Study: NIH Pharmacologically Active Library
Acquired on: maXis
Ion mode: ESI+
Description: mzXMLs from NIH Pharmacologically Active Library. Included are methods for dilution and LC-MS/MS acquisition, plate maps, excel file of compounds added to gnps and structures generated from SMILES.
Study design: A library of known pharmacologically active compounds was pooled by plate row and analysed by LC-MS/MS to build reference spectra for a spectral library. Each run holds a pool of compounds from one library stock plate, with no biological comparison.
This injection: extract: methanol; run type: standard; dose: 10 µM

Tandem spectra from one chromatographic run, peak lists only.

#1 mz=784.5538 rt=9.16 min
strong (>30%): 122.0963
medium (5-30%): 123.0918 207.0558 226.9533 251.9932 278.1349 306.8952 375.2797 405.6835 468.7109 607.3950 686.4426 707.9359 781.4985

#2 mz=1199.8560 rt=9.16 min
strong (>30%): 537.3909 538.3990
medium (5-30%): 89.1073 158.9653 177.8056 260.8916 537.7310 539.3950 568.4288 598.9116 685.4315 686.4396 878.1747 1153.5270

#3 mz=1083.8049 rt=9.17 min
strong (>30%): 313.1771 538.3864 553.3883 565.4216
medium (5-30%): 240.1519 307.2004 330.9413 374.2702 537.3983 554.3835 555.3822 566.4203 569.3925 592.8458

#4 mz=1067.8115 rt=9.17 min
strong (>30%): 313.1793 553.3866 554.3962
medium (5-30%): 314.1839 315.1788 384.9104 438.3166 456.8384 537.3868 551.7876 554.1136 555.4344 561.2107 565.4149

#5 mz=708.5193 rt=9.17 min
strong (>30%): 136.1144 197.9815 269.8136 285.7443 383.1412 384.1337 439.2014 441.2216 443.8971 495.2661 496.2675 551.3318 607.3865 671.3572

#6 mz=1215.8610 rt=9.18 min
strong (>30%): 313.1803 314.1785 553.3906 554.3990
medium (5-30%): 122.8608 129.9990 144.1599 303.1850 345.9126 547.9755 555.3906 685.4503 701.3959 758.6622

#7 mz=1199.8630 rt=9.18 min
strong (>30%): 537.3935 538.3948
medium (5-30%): 183.0969 226.9601 326.1079 397.8253 400.3820 534.2530 539.3699 664.4778 685.4303 686.4437 687.4379 887.6680

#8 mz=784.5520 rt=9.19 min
strong (>30%): 122.0981 124.0906 458.7469
medium (5-30%): 107.0759 109.1017 123.0974 227.1957 282.8788 358.7975 456.7711 565.4301 606.3930 608.3943 725.8154

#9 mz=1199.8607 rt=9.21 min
strong (>30%): 537.3945 538.4015 685.4335
medium (5-30%): 123.9508 265.9537 281.0005 444.8710 512.9851 537.2057 539.3905 540.3775 685.5364 686.4454 940.5746

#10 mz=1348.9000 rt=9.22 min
strong (>30%): 685.4367 686.4308
medium (5-30%): 158.9646 200.9585 260.1787 313.1893 317.9752 337.8715 686.0732 687.4318 687.4463 703.4902 783.6375 970.6290

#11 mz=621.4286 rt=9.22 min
strong (>30%): 192.9426 226.9497 241.9630 250.1549 291.1292 297.1128 313.1721 314.2278 340.7899 468.7891 519.1658 577.3329 619.3462 619.4007

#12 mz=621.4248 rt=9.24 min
strong (>30%): 621.4207
medium (5-30%): 123.9417 183.1127 220.9952 242.9574 249.0194 266.8694 272.1003 324.1585 364.7705 389.2882 419.9006 537.4078 619.1025

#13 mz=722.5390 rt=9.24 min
strong (>30%): 685.4274 686.4370
medium (5-30%): 308.9050 354.9317 393.0514 404.7458 495.2619 498.6961 514.7478 660.2027 663.4489 681.4247 683.4056 685.6301

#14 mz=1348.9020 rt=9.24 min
strong (>30%): 685.4319 686.4299 687.4363
medium (5-30%): 148.1151 358.3897 445.1096 475.8474 488.5566 620.9461 671.2435 688.4454 836.6189 898.3064 1308.1865

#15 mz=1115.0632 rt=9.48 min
strong (>30%): 194.0349
medium (5-30%): 78.0170 144.9086 159.1930 175.8391 178.0232 196.0320 196.1039 199.0694 204.0026 531.5273 579.7207 779.7463 847.8474

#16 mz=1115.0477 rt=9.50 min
strong (>30%): 194.0343 196.0328
medium (5-30%): 100.9802 192.0143 195.0385 206.0315 677.9890 744.1696 819.9611 839.0781 922.0048 943.2966 955.6234 1113.3567

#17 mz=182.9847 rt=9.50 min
strong (>30%): 56.9239 63.9662 97.9683 112.9516 114.9615 128.9433 129.9533 151.9324 160.9354
medium (5-30%): 98.9723 126.9660 159.9724 160.9076

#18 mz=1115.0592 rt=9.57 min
strong (>30%): 194.0333 196.0335
medium (5-30%): 121.9224 153.1837 181.8328 185.1976 206.0315 400.9704 844.5467 888.3648 892.6772 944.9661 949.5174 968.8168

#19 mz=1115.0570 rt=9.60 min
strong (>30%): 194.0345 196.0325
medium (5-30%): 158.1852 166.9675 176.0319 192.0172 195.0185 206.0346 223.0385 317.1164 505.0364 672.1978 898.5750 915.3880

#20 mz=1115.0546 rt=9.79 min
strong (>30%): 194.0345 195.0348 196.0321
medium (5-30%): 106.0851 176.0289 193.1271 197.0356 461.9008 554.7684 611.0900 696.1113 810.0962 889.5036 993.3839

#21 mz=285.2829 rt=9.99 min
strong (>30%): 55.8910 128.9117 131.0879 152.9965 185.9812 186.9025 198.9345 203.8717 213.9481 229.9906 234.8484 237.8807 269.9211 282.8780
